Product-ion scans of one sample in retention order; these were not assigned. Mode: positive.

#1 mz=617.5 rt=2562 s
146.1 : 38; 175.1 : 37; 237.1 : 56;
263.1 : 38; 270.2 : 37; 340.3 : 35;
351.2 : 78; 402.3 : 35; 414.2 : 37;
436.2 : 35; 450.2 : 33; 479.1 : 38;
481.2 : 36; 483.4 : 51; 485.2 : 49;
532.6 : 34; 547.3 : 44; 547.5 : 42;
548.5 : 35; 548.5 : 38; 551.9 : 38;
553.5 : 45; 557.3 : 32; 583.3 : 59;
584.4 : 58; 609.9 : 37; 613.9 : 33;
614.3 : 48; 614.4 : 32; 615.4 : 41;
615.5 : 72; 615.5 : 39; 615.6 : 32;
617.4 : 100; 617.5 : 62; 617.6 : 38

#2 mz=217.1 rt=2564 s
100.0 : 26; 127.3 : 44; 165.0 : 16;
169.0 : 32; 175.1 : 24; 188.2 : 25;
202.1 : 19; 217.1 : 100; 217.2 : 32

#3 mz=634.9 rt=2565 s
51.2 : 19; 109.3 : 16; 159.0 : 50;
222.2 : 16; 227.0 : 57; 228.0 : 20;
317.2 : 18; 346.1 : 16; 351.2 : 16;
362.9 : 26; 381.3 : 16; 388.2 : 19;
414.4 : 21; 430.9 : 22; 431.1 : 14;
431.9 : 22; 479.3 : 15; 496.0 : 14;
496.3 : 17; 498.9 : 25; 499.0 : 16;
503.1 : 17; 566.2 : 19; 567.5 : 17;
567.9 : 17; 569.3 : 14; 597.8 : 19;
598.4 : 100; 598.9 : 65; 599.0 : 18;
599.4 : 36; 599.9 : 20; 603.1 : 16;
633.3 : 15; 634.8 : 18; 635.2 : 18

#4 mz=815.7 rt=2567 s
50.1 : 13; 59.8 : 12; 123.1 : 14;
124.3 : 12; 125.0 : 11; 147.0 : 25;
154.7 : 12; 167.9 : 13; 183.7 : 15;
184.1 : 100; 226.9 : 24; 264.3 : 14;
330.0 : 12; 363.2 : 13; 430.9 : 21;
431.9 : 15; 445.3 : 12; 463.3 : 13;
467.3 : 12; 498.9 : 12; 574.4 : 11;
605.6 : 11; 628.5 : 13; 628.6 : 12;
629.5 : 19; 639.9 : 12; 737.5 : 13;
747.4 : 12; 760.8 : 12; 803.4 : 12;
811.6 : 15; 812.6 : 30; 813.0 : 13;
813.7 : 13; 815.5 : 13; 815.7 : 24

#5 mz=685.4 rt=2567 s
136.5 : 13; 207.8 : 11; 208.0 : 17;
221.4 : 10; 227.0 : 12; 311.3 : 11;
318.7 : 10; 325.2 : 10; 334.1 : 12;
341.4 : 11; 349.2 : 13; 379.4 : 10;
484.3 : 11; 509.4 : 10; 526.5 : 11;
536.8 : 11; 547.1 : 16; 552.2 : 9;
596.8 : 12; 598.9 : 11; 599.4 : 11;
605.4 : 11; 614.5 : 10; 615.6 : 11;
617.5 : 10; 640.2 : 17; 642.4 : 11;
643.4 : 11; 647.2 : 11; 667.4 : 9;
682.5 : 10; 683.4 : 12; 683.5 : 17;
685.4 : 100; 685.5 : 11; 685.6 : 19

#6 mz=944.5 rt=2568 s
147.0 : 49; 152.3 : 33; 227.0 : 38;
242.9 : 45; 362.9 : 55; 378.3 : 32;
401.9 : 33; 407.0 : 42; 430.9 : 32;
482.3 : 35; 498.9 : 32; 508.3 : 47;
532.3 : 37; 573.4 : 36; 605.5 : 42;
626.6 : 33; 627.5 : 37; 628.6 : 50;
671.5 : 34; 671.5 : 45; 693.5 : 39;
694.5 : 36; 695.5 : 34; 751.5 : 83;
753.5 : 34; 810.6 : 48; 811.6 : 71;
812.6 : 41; 817.5 : 62; 818.5 : 46;
868.9 : 40; 876.6 : 100; 878.6 : 65;
942.6 : 41; 944.5 : 98; 944.6 : 36

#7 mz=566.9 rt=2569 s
78.0 : 23; 82.3 : 23; 108.1 : 21;
159.0 : 17; 162.4 : 28; 189.6 : 26;
226.9 : 99; 227.3 : 24; 228.0 : 20;
264.3 : 65; 265.3 : 17; 282.3 : 29;
283.3 : 19; 294.9 : 20; 310.3 : 30;
327.3 : 19; 358.7 : 17; 362.9 : 100;
363.0 : 19; 417.7 : 17; 428.2 : 23;
430.9 : 22; 431.9 : 18; 497.4 : 18;
498.4 : 24; 525.3 : 19; 533.8 : 29;
547.3 : 21; 548.5 : 44; 563.3 : 20;
563.8 : 25; 563.9 : 21; 565.4 : 23;
566.9 : 19; 567.2 : 22; 567.3 : 22

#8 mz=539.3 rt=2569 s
47.3 : 35; 99.9 : 27; 122.1 : 52;
130.0 : 34; 141.1 : 28; 142.9 : 31;
149.0 : 32; 151.0 : 32; 154.1 : 28;
171.1 : 25; 198.0 : 24; 226.9 : 23;
227.0 : 27; 228.0 : 45; 264.3 : 42;
267.0 : 25; 268.0 : 32; 271.0 : 38;
286.3 : 24; 409.3 : 28; 445.5 : 22;
455.2 : 25; 469.4 : 32; 473.3 : 27;
474.9 : 27; 497.4 : 21; 516.8 : 25;
521.3 : 25; 523.8 : 26; 536.6 : 28;
536.8 : 38; 537.3 : 39; 537.4 : 21;
537.4 : 38; 539.3 : 100; 539.4 : 33

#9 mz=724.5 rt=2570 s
121.0 : 57; 123.0 : 32; 135.1 : 32;
147.0 : 50; 157.5 : 31; 164.0 : 67;
177.0 : 30; 265.2 : 30; 283.3 : 28;
312.2 : 31; 339.3 : 81; 363.9 : 30;
430.9 : 29; 431.9 : 32; 440.4 : 30;
441.2 : 28; 442.2 : 36; 451.1 : 28;
468.3 : 31; 498.9 : 29; 566.9 : 31;
576.4 : 40; 576.9 : 32; 656.6 : 28;
682.2 : 35; 685.4 : 81; 685.9 : 28;
686.4 : 40; 687.5 : 34; 721.5 : 100;
722.4 : 42; 722.5 : 56; 722.6 : 28;
723.0 : 30; 724.4 : 35; 724.5 : 77

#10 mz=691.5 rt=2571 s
46.6 : 33; 68.1 : 18; 69.6 : 16;
159.0 : 26; 203.0 : 14; 216.9 : 17;
227.0 : 39; 271.0 : 18; 351.2 : 22;
359.2 : 16; 407.1 : 15; 421.9 : 19;
422.0 : 18; 423.0 : 18; 461.2 : 15;
481.1 : 15; 485.9 : 19; 523.3 : 14;
551.5 : 15; 556.9 : 15; 571.9 : 16;
575.9 : 18; 597.5 : 20; 623.5 : 19;
647.4 : 13; 658.4 : 15; 658.4 : 16;
663.8 : 13; 688.5 : 13; 688.7 : 20;
689.0 : 23; 689.5 : 22; 689.6 : 24;
691.4 : 16; 691.5 : 100; 691.5 : 15

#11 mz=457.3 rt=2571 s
125.9 : 8; 162.1 : 28; 205.1 : 14;
252.0 : 28; 315.1 : 15; 319.2 : 38;
357.1 : 27; 357.2 : 27; 385.2 : 35;
388.2 : 37; 389.3 : 11; 391.1 : 11;
391.5 : 22; 393.2 : 19; 394.5 : 23;
413.3 : 23; 413.3 : 11; 418.3 : 11;
453.6 : 22; 454.2 : 22; 454.3 : 28;
454.8 : 37; 455.3 : 27; 455.4 : 26;
455.5 : 34; 457.1 : 28; 457.3 : 85;
457.4 : 100

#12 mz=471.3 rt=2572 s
121.0 : 23; 124.6 : 19; 130.0 : 20;
131.5 : 10; 135.0 : 23; 173.7 : 12;
186.1 : 37; 207.1 : 16; 239.2 : 12;
266.0 : 54; 266.3 : 25; 268.8 : 14;
269.0 : 15; 271.0 : 18; 280.1 : 21;
323.3 : 9; 325.6 : 19; 340.1 : 18;
350.1 : 11; 353.2 : 13; 385.7 : 21;
395.5 : 21; 405.3 : 24; 453.4 : 8;
465.8 : 15; 468.3 : 56; 469.1 : 14;
469.3 : 27; 469.4 : 29; 469.4 : 21;
469.8 : 19; 471.1 : 25; 471.2 : 7;
471.2 : 7; 471.3 : 100; 471.6 : 24

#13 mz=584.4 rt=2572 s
49.4 : 16; 138.1 : 17; 150.1 : 22;
169.0 : 17; 227.0 : 27; 228.0 : 19;
229.1 : 20; 266.0 : 13; 298.2 : 14;
308.9 : 16; 377.2 : 11; 378.2 : 18;
408.2 : 21; 423.1 : 13; 466.9 : 14;
468.8 : 13; 469.9 : 13; 519.0 : 14;
529.3 : 12; 554.4 : 81; 554.9 : 18;
559.9 : 17; 564.0 : 21; 567.4 : 12;
581.4 : 17; 581.9 : 14; 582.5 : 11;
584.4 : 100; 584.5 : 12; 584.5 : 15

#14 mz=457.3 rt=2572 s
82.4 : 5; 107.7 : 30; 124.4 : 5;
141.1 : 31; 149.0 : 35; 154.0 : 5;
188.0 : 35; 195.7 : 5; 222.4 : 5;
237.1 : 25; 289.1 : 38; 327.3 : 15;
332.3 : 9; 370.4 : 23; 388.2 : 43;
413.2 : 22; 413.3 : 29; 416.2 : 12;
427.1 : 20; 433.3 : 20; 455.2 : 25;
455.3 : 26; 457.3 : 100; 457.6 : 11

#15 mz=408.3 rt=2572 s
71.8 : 18; 81.2 : 20; 91.1 : 17;
95.3 : 16; 104.8 : 16; 111.8 : 23;
124.0 : 21; 135.1 : 18; 136.0 : 16;
156.4 : 16; 159.7 : 21; 178.1 : 37;
179.1 : 19; 184.1 : 31; 185.1 : 16;
191.8 : 22; 195.1 : 21; 221.2 : 100;
222.2 : 22; 234.2 : 16; 236.2 : 22;
237.2 : 28; 248.2 : 17; 249.2 : 17;
250.2 : 96; 251.2 : 17; 264.3 : 16;
266.2 : 28; 271.0 : 23; 316.7 : 16;
350.4 : 19; 399.4 : 19; 405.2 : 34;
405.3 : 16; 406.2 : 19; 406.3 : 17

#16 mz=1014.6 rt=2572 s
135.0 : 29; 155.2 : 34; 160.0 : 37;
266.0 : 34; 266.0 : 35; 395.4 : 34;
408.3 : 37; 434.0 : 30; 441.3 : 32;
480.2 : 32; 539.4 : 32; 572.3 : 30;
635.3 : 30; 645.3 : 34; 647.5 : 31;
671.6 : 29; 680.8 : 31; 693.5 : 40;
701.8 : 31; 702.4 : 32; 739.6 : 30;
751.5 : 47; 751.6 : 34; 788.3 : 36;
810.6 : 82; 811.6 : 39; 812.6 : 65;
818.6 : 32; 876.5 : 100; 876.6 : 33;
877.6 : 34; 879.6 : 31; 880.6 : 31;
883.7 : 31; 944.6 : 44; 1014.6 : 34

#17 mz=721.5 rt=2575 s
109.1 : 13; 121.1 : 13; 123.4 : 12;
137.2 : 12; 146.0 : 13; 168.1 : 11;
184.1 : 11; 191.1 : 13; 219.2 : 12;
266.0 : 11; 286.9 : 11; 355.2 : 11;
362.5 : 12; 362.9 : 11; 389.8 : 11;
403.2 : 11; 409.2 : 15; 440.4 : 15;
475.0 : 14; 508.3 : 15; 515.9 : 12;
554.9 : 18; 555.9 : 15; 566.9 : 11;
584.4 : 15; 589.6 : 14; 593.4 : 11;
651.0 : 11; 655.5 : 11; 685.4 : 32;
697.5 : 11; 704.7 : 11; 718.5 : 11;
719.5 : 13; 721.5 : 100; 721.6 : 30

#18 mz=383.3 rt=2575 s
61.1 : 5; 135.1 : 31; 154.6 : 12;
217.9 : 37; 218.2 : 38; 219.6 : 19;
271.1 : 34; 293.2 : 19; 313.6 : 9;
315.1 : 23; 317.1 : 26; 337.3 : 25;
338.3 : 32; 381.3 : 53; 381.3 : 24;
383.2 : 34; 383.3 : 100

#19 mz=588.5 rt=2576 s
155.1 : 44; 195.6 : 34; 226.9 : 50;
282.3 : 39; 337.2 : 43; 344.8 : 33;
358.3 : 34; 362.4 : 32; 364.1 : 27;
378.3 : 30; 383.3 : 37; 389.2 : 29;
392.3 : 34; 426.8 : 42; 482.4 : 41;
529.4 : 34; 554.4 : 100; 554.9 : 51;
555.4 : 70; 555.9 : 40; 571.9 : 26;
584.3 : 40; 584.4 : 38; 584.9 : 38;
585.4 : 38; 585.4 : 38; 585.5 : 38;
585.9 : 26; 586.3 : 34; 586.3 : 38;
586.4 : 42; 586.5 : 32; 588.4 : 39;
588.5 : 30; 588.5 : 96; 588.6 : 30

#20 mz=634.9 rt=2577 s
121.1 : 22; 135.0 : 31; 159.0 : 29;
163.1 : 26; 227.0 : 78; 228.0 : 20;
236.1 : 28; 247.9 : 38; 249.1 : 25;
250.3 : 38; 283.3 : 28; 362.9 : 62;
387.3 : 29; 422.6 : 24; 430.9 : 67;
432.0 : 26; 492.1 : 24; 497.3 : 35;
498.9 : 47; 548.9 : 24; 566.9 : 36;
567.7 : 22; 569.4 : 29; 570.3 : 24;
598.4 : 100; 598.9 : 89; 599.0 : 31;
599.4 : 22; 631.3 : 21; 631.4 : 22;
632.3 : 20; 632.5 : 20; 633.1 : 27;
633.3 : 24; 634.5 : 25; 634.6 : 25

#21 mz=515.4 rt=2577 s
63.6 : 8; 73.0 : 7; 103.7 : 7;
111.1 : 7; 111.2 : 7; 129.0 : 10;
135.0 : 7; 149.1 : 16; 156.0 : 7;
162.9 : 8; 175.1 : 7; 204.0 : 9;
242.9 : 9; 247.1 : 7; 256.3 : 8;
260.1 : 11; 261.1 : 7; 264.9 : 7;
309.0 : 8; 311.3 : 10; 387.3 : 18;
412.9 : 8; 421.3 : 9; 428.3 : 10;
446.3 : 7; 469.4 : 12; 471.4 : 8;
479.3 : 8; 480.2 : 9; 488.6 : 10;
497.4 : 8; 511.8 : 8; 513.3 : 8;
513.4 : 12; 515.1 : 9; 515.4 : 100

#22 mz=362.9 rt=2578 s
111.9 : 20; 129.1 : 31; 159.0 : 100;
160.0 : 34; 160.8 : 26; 195.1 : 28;
225.1 : 26; 227.0 : 54; 230.8 : 9;
257.1 : 11; 357.0 : 12; 359.3 : 35;
359.9 : 14; 361.1 : 18; 361.3 : 29;
363.3 : 13

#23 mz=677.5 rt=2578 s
62.2 : 12; 125.5 : 13; 130.0 : 13;
135.0 : 13; 159.0 : 22; 165.1 : 13;
184.1 : 12; 221.2 : 15; 226.6 : 13;
226.9 : 32; 227.0 : 20; 271.0 : 11;
294.9 : 14; 315.3 : 13; 329.2 : 12;
378.9 : 12; 404.2 : 12; 471.3 : 11;
474.9 : 30; 537.5 : 14; 539.3 : 18;
542.9 : 11; 544.1 : 11; 576.4 : 12;
577.4 : 12; 597.0 : 17; 606.4 : 12;
613.1 : 11; 613.3 : 11; 642.7 : 11;
643.4 : 11; 643.5 : 11; 674.4 : 12;
675.5 : 19; 677.5 : 100; 677.8 : 10

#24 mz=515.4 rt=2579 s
45.4 : 7; 149.1 : 7; 216.1 : 6;
226.9 : 6; 227.0 : 7; 250.2 : 7;
285.2 : 9; 292.1 : 6; 296.5 : 6;
344.9 : 4; 369.4 : 10; 377.2 : 5;
378.3 : 6; 378.3 : 8; 387.3 : 7;
387.6 : 5; 388.3 : 6; 428.3 : 5;
448.0 : 4; 469.3 : 5; 481.3 : 10;
487.5 : 6; 488.4 : 5; 490.2 : 4;
499.4 : 6; 508.4 : 4; 511.8 : 5;
511.8 : 6; 512.3 : 6; 513.3 : 5;
513.3 : 9; 515.3 : 6; 515.4 : 100;
515.4 : 7

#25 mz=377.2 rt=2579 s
91.4 : 17; 105.0 : 34; 165.5 : 4;
174.0 : 21; 175.0 : 27; 216.9 : 29;
279.2 : 26; 283.2 : 19; 290.3 : 10;
310.0 : 12; 331.5 : 13; 338.1 : 26;
375.1 : 10; 375.2 : 100; 377.2 : 34;
377.2 : 71; 377.6 : 10

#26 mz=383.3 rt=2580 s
135.0 : 20; 140.9 : 25; 176.7 : 4;
205.2 : 16; 286.3 : 17; 319.1 : 17;
339.3 : 26; 344.2 : 24; 345.2 : 26;
357.3 : 22; 377.3 : 16; 379.1 : 10;
380.3 : 7; 380.9 : 8; 381.1 : 13;
381.2 : 14; 381.3 : 44; 381.3 : 11;
383.2 : 29; 383.3 : 100; 383.4 : 31;
383.5 : 9

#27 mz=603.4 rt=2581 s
144.1 : 18; 181.0 : 12; 181.0 : 19;
215.1 : 14; 247.0 : 14; 266.0 : 14;
267.2 : 23; 283.0 : 14; 300.1 : 15;
318.7 : 20; 351.2 : 16; 397.5 : 16;
410.4 : 16; 410.9 : 19; 413.3 : 14;
465.2 : 16; 469.9 : 15; 490.9 : 13;
533.0 : 16; 533.3 : 17; 539.3 : 12;
539.4 : 19; 551.8 : 16; 555.3 : 14;
556.3 : 14; 559.4 : 15; 561.4 : 13;
570.4 : 16; 600.4 : 31; 600.5 : 14;
601.4 : 21; 601.5 : 12; 601.5 : 14;
601.5 : 14; 603.4 : 100; 603.5 : 23

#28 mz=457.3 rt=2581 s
68.8 : 25; 127.1 : 17; 162.1 : 17;
209.0 : 12; 224.4 : 21; 231.5 : 8;
242.7 : 3; 261.1 : 21; 264.9 : 3;
283.1 : 21; 351.3 : 15; 353.3 : 18;
384.4 : 17; 387.0 : 16; 388.2 : 10;
388.2 : 19; 388.9 : 11; 393.2 : 12;
393.2 : 11; 411.2 : 22; 414.3 : 12;
427.1 : 22; 454.3 : 20; 455.2 : 11;
455.2 : 13; 455.3 : 17; 455.3 : 12;
455.3 : 18; 457.2 : 9; 457.3 : 10;
457.3 : 100; 457.5 : 5

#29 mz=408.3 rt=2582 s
59.1 : 9; 64.4 : 9; 117.0 : 8;
125.5 : 8; 127.3 : 10; 136.1 : 7;
151.1 : 11; 151.1 : 8; 160.6 : 12;
164.1 : 17; 165.1 : 8; 171.1 : 9;
178.1 : 13; 178.2 : 8; 179.1 : 12;
179.6 : 8; 184.1 : 11; 192.1 : 15;
221.2 : 59; 221.2 : 10; 222.2 : 27;
236.2 : 17; 237.2 : 9; 238.7 : 7;
250.2 : 100; 251.2 : 8; 251.8 : 11;
259.7 : 8; 265.3 : 8; 266.2 : 36;
267.2 : 18; 271.0 : 9; 321.2 : 8;
362.3 : 11; 406.3 : 13; 406.3 : 12

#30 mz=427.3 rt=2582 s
54.7 : 19; 72.5 : 24; 74.7 : 20;
75.7 : 12; 78.8 : 28; 118.0 : 27;
143.1 : 3; 159.0 : 28; 172.5 : 15;
194.4 : 10; 225.7 : 25; 227.0 : 94;
237.1 : 19; 285.1 : 24; 303.1 : 16;
309.1 : 20; 309.9 : 13; 325.3 : 16;
357.1 : 12; 357.2 : 14; 362.3 : 19;
388.3 : 19; 391.2 : 18; 409.2 : 16;
423.5 : 15; 424.3 : 30; 424.4 : 4;
425.1 : 13; 425.3 : 32; 425.3 : 27;
427.2 : 17; 427.3 : 24; 427.3 : 100;
427.4 : 18; 427.5 : 8; 427.6 : 12

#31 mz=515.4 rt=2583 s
101.3 : 8; 122.6 : 11; 131.3 : 12;
134.0 : 10; 185.0 : 9; 227.0 : 9;
239.2 : 8; 242.9 : 11; 259.2 : 8;
303.1 : 9; 310.3 : 9; 315.8 : 9;
344.2 : 8; 353.3 : 15; 377.2 : 45;
378.2 : 14; 387.3 : 11; 387.3 : 11;
388.2 : 9; 400.1 : 11; 430.3 : 13;
443.5 : 8; 445.2 : 10; 453.3 : 8;
477.3 : 13; 481.2 : 11; 495.3 : 9;
499.4 : 9; 511.8 : 10; 512.4 : 9;
512.7 : 8; 513.2 : 8; 513.3 : 9;
513.4 : 11; 515.4 : 100; 515.5 : 8

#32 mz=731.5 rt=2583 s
103.1 : 20; 135.0 : 20; 184.1 : 20;
185.1 : 18; 243.2 : 18; 247.2 : 22;
266.2 : 19; 377.2 : 35; 390.3 : 19;
478.2 : 18; 502.1 : 18; 515.0 : 21;
543.4 : 22; 551.3 : 17; 554.4 : 45;
554.9 : 21; 555.4 : 40; 556.3 : 21;
564.9 : 24; 565.4 : 17; 570.5 : 18;
592.6 : 18; 600.4 : 17; 628.3 : 20;
659.4 : 18; 666.4 : 18; 667.6 : 26;
686.4 : 37; 687.4 : 31; 709.6 : 18;
728.5 : 39; 728.6 : 29; 729.5 : 29;
729.6 : 19; 731.5 : 100; 731.6 : 21

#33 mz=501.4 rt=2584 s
141.1 : 45; 148.9 : 39; 149.0 : 25;
191.0 : 25; 226.6 : 18; 227.0 : 82;
260.1 : 35; 279.2 : 25; 293.2 : 34;
319.7 : 33; 352.4 : 23; 353.2 : 33;
354.3 : 32; 356.3 : 43; 362.9 : 68;
377.3 : 44; 382.2 : 23; 431.3 : 18;
435.2 : 34; 437.2 : 26; 443.2 : 13;
458.2 : 30; 461.2 : 24; 466.3 : 31;
466.7 : 41; 467.8 : 41; 483.2 : 16;
499.2 : 36; 499.3 : 22; 499.4 : 75;
501.3 : 26; 501.4 : 100; 501.4 : 11

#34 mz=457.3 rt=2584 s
107.1 : 24; 116.4 : 3; 117.8 : 3;
214.0 : 21; 220.0 : 30; 223.1 : 13;
287.8 : 3; 313.1 : 18; 321.5 : 22;
346.2 : 18; 387.3 : 10; 388.2 : 25;
388.2 : 18; 388.3 : 20; 389.2 : 19;
390.1 : 18; 390.9 : 10; 391.3 : 11;
391.7 : 19; 393.2 : 20; 395.2 : 24;
411.2 : 10; 414.2 : 15; 454.3 : 13;
454.9 : 26; 455.2 : 35; 455.3 : 27;
455.3 : 57; 455.4 : 20; 457.2 : 23;
457.3 : 100; 457.3 : 91; 457.4 : 18;
457.5 : 5; 457.6 : 7

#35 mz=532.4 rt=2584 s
135.0 : 10; 135.2 : 15; 136.4 : 9;
143.1 : 12; 151.0 : 16; 193.1 : 18;
216.8 : 8; 291.2 : 11; 291.8 : 13;
331.3 : 17; 349.4 : 13; 357.6 : 15;
389.3 : 16; 478.2 : 13; 487.3 : 11;
487.4 : 13; 496.3 : 19; 496.8 : 23;
516.9 : 26; 522.4 : 15; 529.3 : 13;
529.9 : 14; 530.1 : 14; 530.4 : 12;
530.4 : 15; 532.4 : 100; 532.5 : 10;
532.8 : 24

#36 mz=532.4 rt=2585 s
107.9 : 12; 125.1 : 15; 127.2 : 18;
135.0 : 14; 216.1 : 12; 231.1 : 16;
343.2 : 15; 351.2 : 13; 368.2 : 14;
378.3 : 9; 424.9 : 12; 445.2 : 12;
457.5 : 10; 458.4 : 15; 462.2 : 23;
489.3 : 15; 508.3 : 14; 517.4 : 15;
529.3 : 14; 529.4 : 15; 529.8 : 15;
530.3 : 16; 530.3 : 23; 530.4 : 30;
530.5 : 15; 532.2 : 11; 532.3 : 12;
532.4 : 100; 532.4 : 15; 532.6 : 11

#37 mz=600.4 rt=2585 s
51.3 : 17; 85.9 : 15; 114.7 : 20;
181.0 : 17; 199.0 : 17; 216.4 : 17;
221.1 : 16; 263.1 : 22; 269.1 : 22;
290.9 : 26; 291.2 : 16; 300.2 : 24;
342.4 : 21; 377.2 : 22; 381.2 : 22;
395.3 : 17; 465.2 : 18; 478.4 : 18;
493.5 : 18; 517.4 : 15; 533.4 : 14;
543.3 : 14; 544.4 : 25; 563.3 : 23;
569.3 : 26; 582.4 : 20; 596.8 : 25;
596.9 : 22; 597.4 : 30; 598.3 : 37;
598.4 : 100; 598.5 : 24; 598.6 : 16;
600.0 : 17; 600.4 : 50; 600.5 : 16

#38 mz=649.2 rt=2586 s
156.5 : 26; 159.0 : 26; 176.1 : 33;
185.2 : 36; 250.2 : 29; 262.3 : 37;
264.3 : 26; 264.3 : 35; 265.3 : 30;
275.3 : 25; 283.2 : 26; 300.4 : 36;
311.6 : 24; 353.3 : 42; 377.2 : 86;
378.2 : 56; 378.3 : 25; 391.1 : 25;
459.3 : 26; 513.2 : 41; 544.5 : 26;
571.4 : 26; 580.3 : 27; 582.2 : 27;
604.4 : 27; 628.6 : 28; 629.5 : 28;
642.8 : 26; 646.6 : 43; 647.4 : 100;
647.5 : 26; 649.1 : 26; 649.2 : 31;
649.4 : 72; 649.5 : 79; 649.5 : 26

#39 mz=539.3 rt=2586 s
135.0 : 23; 167.1 : 14; 188.1 : 22;
249.1 : 12; 267.1 : 11; 301.1 : 11;
301.3 : 10; 320.8 : 10; 334.6 : 12;
343.3 : 16; 396.4 : 12; 409.3 : 13;
410.3 : 11; 433.1 : 12; 439.8 : 12;
441.3 : 11; 495.3 : 10; 521.4 : 16;
522.3 : 15; 536.3 : 10; 536.6 : 13;
537.3 : 12; 537.3 : 13; 537.4 : 12;
537.5 : 9; 537.7 : 14; 539.2 : 13;
539.2 : 17; 539.4 : 100; 539.4 : 16;
539.4 : 15

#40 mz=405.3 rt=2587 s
65.5 : 41; 122.1 : 43; 125.1 : 68;
148.0 : 45; 150.1 : 41; 164.1 : 43;
164.5 : 43; 166.1 : 58; 174.1 : 56;
178.1 : 55; 189.0 : 59; 192.1 : 54;
194.3 : 56; 219.3 : 39; 220.2 : 44;
220.4 : 40; 221.2 : 61; 222.2 : 58;
236.2 : 46; 249.2 : 46; 250.2 : 66;
253.2 : 35; 266.2 : 100; 293.1 : 44;
304.1 : 39; 348.4 : 57; 360.3 : 46;
362.3 : 51; 401.7 : 48; 402.4 : 38;
403.2 : 47; 403.3 : 42; 403.3 : 71;
405.2 : 74; 405.3 : 35; 405.3 : 52

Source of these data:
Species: Mus musculus
Acquired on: maXis
Material: intestine
Dataset: Autism MIA mouse model 20140808
Keywords: proteomics
